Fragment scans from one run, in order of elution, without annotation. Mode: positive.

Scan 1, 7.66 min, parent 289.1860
Peak: 105.0673 / 26
Peak: 105.0755 / 32
Peak: 119.0906 / 20
Peak: 131.0893 / 22
Peak: 145.1030 / 36
Peak: 147.1187 / 46
Peak: 159.1169 / 100
Peak: 161.1289 / 30
Peak: 173.1253 / 23
Peak: 173.1373 / 31
Peak: 175.1604 / 19
Peak: 187.1633 / 19
Peak: 229.2019 / 18
Peak: 243.2080 / 40

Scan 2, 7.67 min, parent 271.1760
Peak: 105.0649 / 27
Peak: 119.0908 / 18
Peak: 128.0675 / 12
Peak: 130.0766 / 14
Peak: 131.0835 / 24
Peak: 141.0733 / 11
Peak: 145.1034 / 100
Peak: 147.1173 / 46
Peak: 159.1176 / 31
Peak: 161.1320 / 11
Peak: 173.1364 / 23
Peak: 185.1309 / 17
Peak: 188.1465 / 13
Peak: 211.1634 / 14

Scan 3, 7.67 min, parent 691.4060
Peak: 357.1946 / 36
Peak: 357.2076 / 100
Peak: 358.2119 / 31
Peak: 358.2389 / 4
Peak: 394.1627 / 4
Peak: 397.1749 / 3
Peak: 409.1828 / 3
Peak: 437.1951 / 5
Peak: 468.7499 / 3
Peak: 509.3489 / 3
Peak: 561.8096 / 3
Peak: 587.2892 / 4
Peak: 674.3383 / 4
Peak: 691.4074 / 7

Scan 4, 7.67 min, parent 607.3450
Peak: 105.0369 / 32
Peak: 217.1756 / 31
Peak: 225.1258 / 39
Peak: 229.9877 / 48
Peak: 273.1992 / 46
Peak: 337.1970 / 100
Peak: 398.1099 / 35
Peak: 400.2538 / 43
Peak: 467.3206 / 34
Peak: 548.1874 / 32
Peak: 555.3048 / 40
Peak: 566.1960 / 94
Peak: 566.2595 / 47
Peak: 598.3203 / 50

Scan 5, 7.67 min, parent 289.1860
Peak: 95.0880 / 21
Peak: 119.0844 / 18
Peak: 133.1040 / 47
Peak: 145.1014 / 83
Peak: 145.1091 / 29
Peak: 147.1193 / 32
Peak: 159.1181 / 100
Peak: 161.1366 / 56
Peak: 173.1322 / 58
Peak: 175.1460 / 22
Peak: 187.1509 / 40
Peak: 204.0939 / 18
Peak: 243.2103 / 62
Peak: 271.2228 / 22

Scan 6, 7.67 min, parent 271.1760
Peak: 91.0667 / 18
Peak: 117.0690 / 10
Peak: 130.0789 / 12
Peak: 145.1005 / 100
Peak: 147.1169 / 14
Peak: 159.1206 / 15
Peak: 160.1301 / 14
Peak: 171.1245 / 11
Peak: 173.1353 / 13
Peak: 197.1300 / 15
Peak: 199.0801 / 10
Peak: 215.1221 / 10
Peak: 225.1554 / 10
Peak: 256.1209 / 11

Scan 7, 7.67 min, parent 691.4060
Peak: 192.0983 / 6
Peak: 264.1365 / 3
Peak: 333.2015 / 6
Peak: 335.1367 / 3
Peak: 357.1913 / 13
Peak: 357.2094 / 100
Peak: 358.2089 / 14
Peak: 369.2164 / 9
Peak: 477.5271 / 4
Peak: 595.2463 / 6
Peak: 605.0554 / 7
Peak: 610.9870 / 3
Peak: 635.2576 / 3
Peak: 666.3457 / 3

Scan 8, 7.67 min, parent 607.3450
Peak: 153.0925 / 46
Peak: 154.0554 / 46
Peak: 228.1420 / 55
Peak: 237.1718 / 96
Peak: 254.1627 / 39
Peak: 329.1349 / 53
Peak: 330.2343 / 74
Peak: 469.3501 / 49
Peak: 491.7280 / 47
Peak: 506.8486 / 57
Peak: 520.2782 / 39
Peak: 553.2972 / 46
Peak: 563.0084 / 68
Peak: 588.8506 / 100

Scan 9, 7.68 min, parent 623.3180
Peak: 87.0445 / 11
Peak: 226.1767 / 8
Peak: 227.1047 / 7
Peak: 257.1063 / 7
Peak: 273.1681 / 9
Peak: 343.1422 / 7
Peak: 393.0937 / 8
Peak: 533.5312 / 12
Peak: 554.9011 / 10
Peak: 580.2766 / 9
Peak: 601.8520 / 7
Peak: 606.3477 / 26
Peak: 615.3216 / 11
Peak: 623.3154 / 100

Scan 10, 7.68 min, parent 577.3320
Peak: 133.0833 / 84
Peak: 243.1524 / 61
Peak: 306.0698 / 100
Peak: 343.1015 / 63
Peak: 347.1588 / 51
Peak: 486.2665 / 53
Peak: 491.7243 / 58
Peak: 492.0836 / 54
Peak: 510.7848 / 53
Peak: 517.8263 / 54
Peak: 537.2535 / 58
Peak: 541.2379 / 54
Peak: 559.2880 / 75
Peak: 560.7910 / 51

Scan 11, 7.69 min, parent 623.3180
Peak: 119.0836 / 64
Peak: 271.1233 / 58
Peak: 307.1660 / 40
Peak: 337.2513 / 53
Peak: 359.1795 / 47
Peak: 359.7082 / 40
Peak: 379.1672 / 44
Peak: 455.3260 / 63
Peak: 481.2604 / 55
Peak: 506.5626 / 40
Peak: 519.3036 / 42
Peak: 534.2811 / 53
Peak: 593.3450 / 100
Peak: 615.3240 / 66

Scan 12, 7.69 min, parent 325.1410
Peak: 83.0509 / 54
Peak: 131.0838 / 14
Peak: 135.1180 / 16
Peak: 139.0382 / 36
Peak: 139.0451 / 31
Peak: 176.0825 / 12
Peak: 205.1251 / 10
Peak: 209.1151 / 100
Peak: 209.1332 / 13
Peak: 219.0972 / 10
Peak: 222.8473 / 14
Peak: 249.1575 / 25
Peak: 251.1324 / 21
Peak: 253.0565 / 22

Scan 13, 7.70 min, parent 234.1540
Peak: 105.0310 / 100
Peak: 105.0366 / 93
Peak: 127.0276 / 20
Peak: 142.0678 / 23
Peak: 143.0447 / 17
Peak: 143.0823 / 25
Peak: 161.0730 / 25
Peak: 169.1029 / 16
Peak: 171.1128 / 36
Peak: 171.1250 / 21
Peak: 173.0552 / 17
Peak: 197.1001 / 18
Peak: 207.1013 / 22
Peak: 215.1160 / 17

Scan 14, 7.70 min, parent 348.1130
Peak: 107.0875 / 11
Peak: 139.0415 / 10
Peak: 191.1961 / 13
Peak: 205.0518 / 100
Peak: 208.1149 / 21
Peak: 230.0910 / 9
Peak: 245.0706 / 14
Peak: 245.0825 / 13
Peak: 251.1181 / 12
Peak: 273.1214 / 15
Peak: 301.1536 / 17
Peak: 303.1046 / 15
Peak: 303.1234 / 46
Peak: 317.1323 / 10

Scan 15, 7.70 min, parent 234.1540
Peak: 70.9836 / 18
Peak: 91.0547 / 15
Peak: 93.0737 / 7
Peak: 105.0354 / 100
Peak: 129.0678 / 7
Peak: 142.0643 / 10
Peak: 143.0849 / 11
Peak: 143.0931 / 13
Peak: 169.1011 / 16
Peak: 171.1169 / 11
Peak: 171.1256 / 6
Peak: 187.1154 / 8
Peak: 197.0957 / 6
Peak: 207.0788 / 8

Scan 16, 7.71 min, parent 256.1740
Peak: 105.0338 / 22
Peak: 185.1165 / 39
Peak: 185.1236 / 90
Peak: 186.0706 / 29
Peak: 187.1655 / 20
Peak: 197.1078 / 23
Peak: 198.1064 / 18
Peak: 198.1302 / 88
Peak: 199.1383 / 20
Peak: 212.1431 / 76
Peak: 213.1522 / 100
Peak: 213.1626 / 41
Peak: 227.1670 / 57
Peak: 238.1593 / 46

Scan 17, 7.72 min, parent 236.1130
Peak: 149.0995 / 9
Peak: 180.0888 / 14
Peak: 180.0989 / 13
Peak: 206.0963 / 20
Peak: 207.1041 / 97
Peak: 208.1117 / 22
Peak: 219.0793 / 9
Peak: 220.1133 / 17
Peak: 220.1249 / 16
Peak: 221.0900 / 10
Peak: 221.1156 / 84
Peak: 221.1258 / 100
Peak: 222.1192 / 25
Peak: 222.1284 / 18

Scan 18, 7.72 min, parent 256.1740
Peak: 182.0636 / 22
Peak: 185.1209 / 94
Peak: 186.0691 / 48
Peak: 198.1265 / 49
Peak: 198.1366 / 25
Peak: 199.1449 / 24
Peak: 201.0915 / 20
Peak: 210.1288 / 20
Peak: 212.1422 / 100
Peak: 213.1492 / 35
Peak: 213.1586 / 72
Peak: 223.1373 / 27
Peak: 227.1669 / 24
Peak: 238.1607 / 63

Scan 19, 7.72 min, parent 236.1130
Peak: 81.0757 / 8
Peak: 105.0693 / 7
Peak: 136.0436 / 5
Peak: 137.1281 / 7
Peak: 206.1029 / 8
Peak: 207.1077 / 30
Peak: 207.1210 / 14
Peak: 208.1117 / 12
Peak: 208.1253 / 10
Peak: 219.0789 / 5
Peak: 220.1115 / 22
Peak: 221.1215 / 100
Peak: 222.1053 / 9
Peak: 222.1250 / 14

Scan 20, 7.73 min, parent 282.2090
Peak: 83.0850 / 72
Peak: 100.1115 / 100
Peak: 109.1007 / 83
Peak: 134.0961 / 85
Peak: 134.1101 / 57
Peak: 138.1344 / 77
Peak: 147.1148 / 70
Peak: 181.0617 / 74
Peak: 195.0742 / 57
Peak: 208.1240 / 56
Peak: 224.1214 / 68
Peak: 264.1170 / 55
Peak: 264.1680 / 71
Peak: 264.1823 / 73

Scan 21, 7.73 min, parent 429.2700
Peak: 95.0882 / 17
Peak: 133.1078 / 26
Peak: 134.0813 / 13
Peak: 173.1034 / 16
Peak: 173.1315 / 16
Peak: 267.1759 / 19
Peak: 269.1899 / 100
Peak: 279.2190 / 13
Peak: 287.8029 / 19
Peak: 297.2204 / 13
Peak: 370.1757 / 14
Peak: 407.1324 / 14
Peak: 411.2840 / 17
Peak: 429.2643 / 21

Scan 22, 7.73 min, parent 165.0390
Peak: 56.9634 / 27
Peak: 77.0392 / 29
Peak: 79.0548 / 21
Peak: 81.0695 / 24
Peak: 93.0672 / 21
Peak: 115.0577 / 100
Peak: 125.0248 / 24
Peak: 139.0498 / 45
Peak: 148.0786 / 31
Peak: 150.0251 / 23
Peak: 161.0182 / 29
Peak: 163.0591 / 50

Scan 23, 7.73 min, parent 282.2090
Peak: 67.0533 / 32
Peak: 81.0742 / 43
Peak: 95.0836 / 100
Peak: 100.1114 / 86
Peak: 101.1182 / 53
Peak: 107.0826 / 35
Peak: 121.1017 / 54
Peak: 137.1344 / 73
Peak: 187.1183 / 40
Peak: 212.1515 / 39
Peak: 224.1449 / 44
Peak: 264.1710 / 92
Peak: 264.1830 / 86
Peak: 279.0970 / 34

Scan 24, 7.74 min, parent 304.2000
Peak: 103.0607 / 16
Peak: 122.1008 / 8
Peak: 131.0898 / 10
Peak: 146.0719 / 9
Peak: 149.1317 / 8
Peak: 177.1641 / 8
Peak: 191.1380 / 20
Peak: 215.1123 / 9
Peak: 229.1232 / 8
Peak: 276.2776 / 9
Peak: 286.2546 / 100
Peak: 287.2029 / 14
Peak: 287.2551 / 12
Peak: 304.2027 / 9

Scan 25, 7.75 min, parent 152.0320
Peak: 58.0661 / 7
Peak: 69.9923 / 44
Peak: 69.9984 / 11
Peak: 77.0437 / 8
Peak: 92.0695 / 9
Peak: 98.9634 / 19
Peak: 98.9674 / 12
Peak: 102.0444 / 20
Peak: 124.9674 / 100
Peak: 126.0500 / 76
Peak: 127.0538 / 32
Peak: 150.0436 / 17

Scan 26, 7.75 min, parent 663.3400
Peak: 174.1445 / 4
Peak: 269.0615 / 6
Peak: 329.1354 / 89
Peak: 330.1360 / 5
Peak: 357.2074 / 100
Peak: 358.1989 / 10
Peak: 358.2125 / 5
Peak: 469.2498 / 4
Peak: 518.3022 / 16
Peak: 564.7958 / 5
Peak: 604.3097 / 5
Peak: 618.1713 / 4
Peak: 633.3491 / 4
Peak: 645.3543 / 7

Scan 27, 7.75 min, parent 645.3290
Peak: 207.0806 / 100
Peak: 265.0800 / 44
Peak: 281.1552 / 69
Peak: 369.1715 / 54
Peak: 384.2831 / 42
Peak: 477.2119 / 54
Peak: 515.9089 / 49
Peak: 528.8846 / 46
Peak: 563.2433 / 61
Peak: 609.2927 / 56
Peak: 616.3334 / 62
Peak: 623.3174 / 46
Peak: 636.3549 / 96
Peak: 637.3174 / 72

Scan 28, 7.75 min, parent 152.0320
Peak: 58.0680 / 51
Peak: 69.9928 / 37
Peak: 69.9965 / 62
Peak: 70.0180 / 39
Peak: 102.0476 / 29
Peak: 110.0144 / 72
Peak: 117.0797 / 30
Peak: 124.9657 / 92
Peak: 124.9714 / 50
Peak: 126.0435 / 36
Peak: 126.0516 / 100
Peak: 126.9656 / 42
Peak: 127.0537 / 67
Peak: 132.0816 / 56

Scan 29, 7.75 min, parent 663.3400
Peak: 83.0490 / 12
Peak: 329.1316 / 54
Peak: 329.1522 / 18
Peak: 330.1350 / 14
Peak: 357.2000 / 100
Peak: 357.2106 / 48
Peak: 358.1973 / 10
Peak: 358.2118 / 27
Peak: 358.2257 / 18
Peak: 517.2652 / 20
Peak: 618.2400 / 11
Peak: 622.3076 / 14
Peak: 623.3872 / 11
Peak: 644.0134 / 14

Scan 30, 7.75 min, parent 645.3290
Peak: 99.0479 / 36
Peak: 152.0761 / 35
Peak: 240.1936 / 39
Peak: 357.2112 / 60
Peak: 392.8962 / 41
Peak: 393.2164 / 49
Peak: 401.7393 / 73
Peak: 412.2918 / 35
Peak: 528.1592 / 89
Peak: 557.8015 / 33
Peak: 610.3391 / 35
Peak: 616.2516 / 32
Peak: 616.3359 / 100
Peak: 617.8257 / 100

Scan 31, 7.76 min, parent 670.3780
Peak: 134.0600 / 100
Peak: 152.0720 / 82
Peak: 153.0691 / 14
Peak: 173.1412 / 14
Peak: 207.1308 / 13
Peak: 209.1158 / 17
Peak: 219.1338 / 18
Peak: 279.1640 / 12
Peak: 388.2093 / 75
Peak: 388.2319 / 13
Peak: 590.3405 / 17
Peak: 614.1810 / 13
Peak: 629.4408 / 12
Peak: 670.3705 / 39

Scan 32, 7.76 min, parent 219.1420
Peak: 91.0548 / 35
Peak: 105.0718 / 21
Peak: 119.0855 / 98
Peak: 120.0642 / 20
Peak: 121.1003 / 44
Peak: 131.0848 / 23
Peak: 133.0698 / 17
Peak: 133.1002 / 20
Peak: 145.1015 / 19
Peak: 159.0824 / 40
Peak: 161.0971 / 19
Peak: 163.1209 / 19
Peak: 203.1448 / 100
Peak: 205.1107 / 18

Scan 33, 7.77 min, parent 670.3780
Peak: 134.0597 / 36
Peak: 134.0668 / 36
Peak: 148.1306 / 30
Peak: 152.0674 / 100
Peak: 152.0757 / 74
Peak: 153.0710 / 23
Peak: 209.1237 / 15
Peak: 219.1409 / 42
Peak: 237.1563 / 76
Peak: 247.1720 / 25
Peak: 273.1978 / 17
Peak: 388.2110 / 99
Peak: 389.2133 / 18
Peak: 471.3324 / 22

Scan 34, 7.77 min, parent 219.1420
Peak: 91.0566 / 27
Peak: 115.0573 / 15
Peak: 119.0858 / 55
Peak: 120.0946 / 14
Peak: 128.0626 / 26
Peak: 130.0767 / 21
Peak: 131.0873 / 23
Peak: 133.1042 / 28
Peak: 134.1118 / 18
Peak: 145.0662 / 20
Peak: 148.0537 / 31
Peak: 149.0615 / 13
Peak: 161.1374 / 26
Peak: 203.1441 / 100

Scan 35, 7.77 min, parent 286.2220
Peak: 98.9936 / 27
Peak: 131.0848 / 23
Peak: 138.1288 / 23
Peak: 149.0689 / 24
Peak: 159.0802 / 100
Peak: 159.0896 / 37
Peak: 160.1234 / 26
Peak: 172.1148 / 33
Peak: 174.1377 / 23
Peak: 189.0994 / 26
Peak: 226.1624 / 29
Peak: 243.1271 / 27
Peak: 268.2103 / 54
Peak: 271.2446 / 32

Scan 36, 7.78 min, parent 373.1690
Peak: 134.0756 / 48
Peak: 136.0832 / 38
Peak: 153.1342 / 33
Peak: 161.0958 / 36
Peak: 208.1132 / 36
Peak: 212.1031 / 43
Peak: 250.0940 / 52
Peak: 251.1670 / 36
Peak: 285.2145 / 47
Peak: 289.1796 / 41
Peak: 327.1922 / 100
Peak: 327.2086 / 54
Peak: 343.1854 / 88
Peak: 355.1318 / 34

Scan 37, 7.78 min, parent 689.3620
Peak: 173.0457 / 86
Peak: 174.1286 / 30
Peak: 202.0473 / 38
Peak: 307.8253 / 33
Peak: 394.2167 / 22
Peak: 412.2185 / 20
Peak: 451.3805 / 19
Peak: 608.8774 / 19
Peak: 610.3348 / 22
Peak: 617.2218 / 44
Peak: 646.8118 / 22
Peak: 659.3720 / 100
Peak: 672.3761 / 20
Peak: 681.3369 / 19

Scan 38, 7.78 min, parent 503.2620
Peak: 139.1150 / 5
Peak: 145.1008 / 5
Peak: 169.1082 / 13
Peak: 211.1099 / 5
Peak: 229.1719 / 5
Peak: 305.1064 / 7
Peak: 331.2086 / 7
Peak: 331.2234 / 7
Peak: 403.2368 / 100
Peak: 404.2274 / 18
Peak: 436.9528 / 5
Peak: 443.2592 / 5
Peak: 462.2509 / 10
Peak: 463.3062 / 7

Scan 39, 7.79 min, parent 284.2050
Peak: 137.0681 / 34
Peak: 146.0936 / 33
Peak: 162.0898 / 40
Peak: 163.0581 / 39
Peak: 165.0789 / 33
Peak: 187.1126 / 33
Peak: 200.1410 / 62
Peak: 210.1369 / 40
Peak: 240.0659 / 39
Peak: 253.0690 / 91
Peak: 266.1952 / 38
Peak: 267.1962 / 38
Peak: 268.0891 / 100
Peak: 270.1880 / 53

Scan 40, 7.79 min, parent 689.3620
Peak: 175.0885 / 100
Peak: 202.0476 / 56
Peak: 373.0725 / 45
Peak: 392.1069 / 47
Peak: 409.1864 / 41
Peak: 425.2480 / 39
Peak: 479.2042 / 39
Peak: 491.5668 / 36
Peak: 548.2988 / 38
Peak: 566.2556 / 49
Peak: 575.3201 / 56
Peak: 629.3186 / 67
Peak: 659.3762 / 36
Peak: 672.2761 / 58

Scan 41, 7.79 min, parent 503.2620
Peak: 109.1059 / 15
Peak: 149.0661 / 15
Peak: 255.1343 / 19
Peak: 289.1938 / 18
Peak: 363.1306 / 28
Peak: 385.1476 / 24
Peak: 403.2246 / 100
Peak: 403.2480 / 24
Peak: 404.0638 / 17
Peak: 440.1370 / 15
Peak: 446.0942 / 19
Peak: 463.3276 / 32
Peak: 486.2588 / 27
Peak: 503.2554 / 46

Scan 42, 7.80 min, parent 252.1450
Peak: 93.0742 / 7
Peak: 144.0859 / 5
Peak: 145.0659 / 4
Peak: 149.1031 / 5
Peak: 206.0994 / 4
Peak: 209.1237 / 6
Peak: 222.1231 / 13
Peak: 222.1358 / 7
Peak: 223.1439 / 9
Peak: 234.0973 / 4
Peak: 236.1431 / 20
Peak: 237.1535 / 100
Peak: 238.1568 / 9
Peak: 252.1434 / 22

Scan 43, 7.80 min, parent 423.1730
Peak: 97.1060 / 64
Peak: 121.1058 / 51
Peak: 184.1337 / 58
Peak: 201.1670 / 58
Peak: 206.1178 / 53
Peak: 298.2057 / 77
Peak: 301.0583 / 54
Peak: 350.1728 / 100
Peak: 362.1801 / 68
Peak: 383.0815 / 46
Peak: 383.1514 / 55
Peak: 383.2036 / 54
Peak: 403.0301 / 49
Peak: 406.3139 / 51

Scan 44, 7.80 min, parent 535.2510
Peak: 211.1246 / 50
Peak: 262.1688 / 83
Peak: 269.1609 / 48
Peak: 273.1481 / 56
Peak: 299.1611 / 67
Peak: 313.1970 / 100
Peak: 339.2168 / 48
Peak: 340.2189 / 52
Peak: 353.2094 / 69
Peak: 437.3032 / 94
Peak: 437.3182 / 67
Peak: 438.3303 / 98
Peak: 495.2711 / 92
Peak: 535.2494 / 89

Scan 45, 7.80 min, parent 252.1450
Peak: 91.0527 / 22
Peak: 105.0683 / 24
Peak: 105.0779 / 13
Peak: 127.0764 / 13
Peak: 206.0898 / 14
Peak: 208.1149 / 32
Peak: 209.1191 / 48
Peak: 209.1352 / 29
Peak: 210.1257 / 13
Peak: 222.1321 / 62
Peak: 236.1420 / 41
Peak: 236.1542 / 47
Peak: 237.1349 / 16
Peak: 237.1550 / 100

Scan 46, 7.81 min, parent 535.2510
Peak: 279.1028 / 32
Peak: 293.1888 / 34
Peak: 297.1875 / 29
Peak: 299.1664 / 100
Peak: 300.1697 / 41
Peak: 348.1851 / 34
Peak: 362.1450 / 36
Peak: 369.2819 / 34
Peak: 371.1913 / 27
Peak: 419.3042 / 41
Peak: 453.0945 / 51
Peak: 493.3154 / 54
Peak: 495.2596 / 93
Peak: 495.3123 / 36

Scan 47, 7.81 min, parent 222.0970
Peak: 107.0864 / 3
Peak: 121.0979 / 3
Peak: 163.1114 / 3
Peak: 180.0800 / 3
Peak: 192.0802 / 4
Peak: 194.1064 / 6
Peak: 203.0891 / 5
Peak: 204.0895 / 3
Peak: 206.0890 / 8
Peak: 206.1030 / 4
Peak: 207.0784 / 3
Peak: 207.1051 / 100
Peak: 208.1030 / 7
Peak: 220.1128 / 4

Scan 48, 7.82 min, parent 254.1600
Peak: 91.0634 / 16
Peak: 135.1193 / 16
Peak: 171.1194 / 33
Peak: 197.1194 / 43
Peak: 205.1978 / 17
Peak: 210.1318 / 19
Peak: 236.1458 / 24
Peak: 238.1277 / 34
Peak: 238.1544 / 23
Peak: 238.1637 / 23
Peak: 239.1268 / 72
Peak: 239.1384 / 88
Peak: 240.1365 / 20
Peak: 254.1570 / 100

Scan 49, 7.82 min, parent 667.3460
Peak: 147.0444 / 6
Peak: 187.0378 / 8
Peak: 316.2000 / 8
Peak: 349.1821 / 6
Peak: 374.1236 / 9
Peak: 469.8325 / 7
Peak: 508.2279 / 6
Peak: 514.2281 / 7
Peak: 567.2847 / 7
Peak: 616.3336 / 7
Peak: 649.2989 / 7
Peak: 650.8146 / 8
Peak: 651.3691 / 13
Peak: 667.3406 / 100

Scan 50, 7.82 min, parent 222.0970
Peak: 81.0380 / 10
Peak: 93.0705 / 8
Peak: 108.0965 / 7
Peak: 119.0815 / 6
Peak: 152.0690 / 5
Peak: 165.0663 / 8
Peak: 165.0773 / 7
Peak: 192.0852 / 6
Peak: 206.0893 / 6
Peak: 206.1001 / 11
Peak: 207.1038 / 100
Peak: 207.1134 / 44
Peak: 208.1165 / 16
Peak: 220.1099 / 6

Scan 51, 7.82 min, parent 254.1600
Peak: 93.0700 / 20
Peak: 171.1070 / 16
Peak: 196.1171 / 25
Peak: 197.1221 / 19
Peak: 198.1233 / 16
Peak: 205.1994 / 15
Peak: 209.1001 / 11
Peak: 211.0466 / 12
Peak: 224.1483 / 18
Peak: 238.1209 / 11
Peak: 239.1311 / 100
Peak: 239.1468 / 33
Peak: 239.1665 / 29
Peak: 240.1458 / 22

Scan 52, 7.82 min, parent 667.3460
Peak: 164.0856 / 48
Peak: 207.0638 / 54
Peak: 215.0924 / 50
Peak: 265.1112 / 66
Peak: 402.1373 / 42
Peak: 453.1071 / 100
Peak: 515.0146 / 40
Peak: 612.9432 / 36
Peak: 624.3145 / 43
Peak: 626.3427 / 36
Peak: 626.9088 / 40
Peak: 638.8322 / 72
Peak: 649.3010 / 45
Peak: 658.8458 / 55

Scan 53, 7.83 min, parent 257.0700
Peak: 169.1032 / 4
Peak: 169.1145 / 4
Peak: 171.0666 / 3
Peak: 171.0945 / 3
Peak: 175.1211 / 4
Peak: 199.1497 / 3
Peak: 201.1461 / 3
Peak: 225.0743 / 81
Peak: 226.0794 / 9
Peak: 239.0962 / 3
Peak: 240.0978 / 100
Peak: 241.0893 / 6
Peak: 241.1027 / 26
Peak: 242.0809 / 3

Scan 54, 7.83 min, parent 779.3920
Peak: 205.1188 / 29
Peak: 232.0662 / 26
Peak: 330.1086 / 14
Peak: 360.1994 / 21
Peak: 381.1581 / 17
Peak: 382.7955 / 19
Peak: 490.8206 / 19
Peak: 492.3335 / 15
Peak: 560.3219 / 23
Peak: 601.3362 / 14
Peak: 666.2999 / 15
Peak: 709.1765 / 15
Peak: 770.7968 / 16
Peak: 779.3901 / 100

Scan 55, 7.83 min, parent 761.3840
Peak: 134.0654 / 7
Peak: 210.1238 / 4
Peak: 231.1552 / 4
Peak: 369.1824 / 3
Peak: 451.3186 / 3
Peak: 455.2305 / 4
Peak: 475.2516 / 3
Peak: 483.2806 / 5
Peak: 498.2107 / 3
Peak: 530.1456 / 3
Peak: 743.2083 / 5
Peak: 753.3320 / 4
Peak: 755.6064 / 3
Peak: 761.3929 / 100

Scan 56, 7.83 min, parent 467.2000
Peak: 101.0629 / 40
Peak: 147.1192 / 48
Peak: 171.1069 / 42
Peak: 207.0463 / 55
Peak: 333.1349 / 50
Peak: 348.2547 / 42
Peak: 353.1891 / 42
Peak: 385.1166 / 48
Peak: 387.2094 / 57
Peak: 404.2111 / 45
Peak: 426.1815 / 47
Peak: 427.0871 / 50
Peak: 433.2742 / 92
Peak: 467.1974 / 100

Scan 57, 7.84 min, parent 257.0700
Peak: 115.0580 / 3
Peak: 134.9966 / 2
Peak: 141.0812 / 2
Peak: 172.1246 / 2
Peak: 199.1568 / 3
Peak: 211.0644 / 5
Peak: 216.1054 / 4
Peak: 225.0736 / 64
Peak: 226.0685 / 4
Peak: 226.0799 / 9
Peak: 239.0830 / 4
Peak: 239.0953 / 6
Peak: 240.0977 / 100
Peak: 241.1005 / 27

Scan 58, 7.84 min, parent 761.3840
Peak: 133.0851 / 12
Peak: 140.0720 / 12
Peak: 150.0290 / 14
Peak: 279.1330 / 12
Peak: 377.2231 / 12
Peak: 420.2797 / 14
Peak: 455.1696 / 12
Peak: 563.3143 / 12
Peak: 657.2896 / 14
Peak: 720.1488 / 15
Peak: 744.4485 / 14
Peak: 745.7171 / 12
Peak: 755.0930 / 21
Peak: 761.3790 / 100

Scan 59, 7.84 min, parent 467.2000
Peak: 101.0600 / 84
Peak: 101.0684 / 92
Peak: 147.0595 / 58
Peak: 159.1218 / 78
Peak: 166.1257 / 59
Peak: 227.0930 / 100
Peak: 265.1667 / 38
Peak: 300.1341 / 43
Peak: 303.0429 / 38
Peak: 339.1249 / 54
Peak: 353.2136 / 50
Peak: 391.1160 / 68
Peak: 406.2101 / 50
Peak: 449.2396 / 90

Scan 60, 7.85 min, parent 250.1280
Peak: 95.0942 / 9
Peak: 107.0903 / 11
Peak: 149.0451 / 8
Peak: 179.0818 / 7
Peak: 194.0997 / 8
Peak: 201.1708 / 7
Peak: 204.1749 / 7
Peak: 208.1121 / 54
Peak: 220.1153 / 23
Peak: 221.1205 / 100
Peak: 222.1225 / 9
Peak: 222.1332 / 9
Peak: 234.1217 / 10
Peak: 235.1362 / 59

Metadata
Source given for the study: cover crops
Preparation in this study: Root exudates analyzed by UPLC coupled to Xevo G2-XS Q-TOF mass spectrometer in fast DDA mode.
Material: root exudate
Data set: CoverCrop RootExudates LCMS/MS DDA
Keywords: cover crops
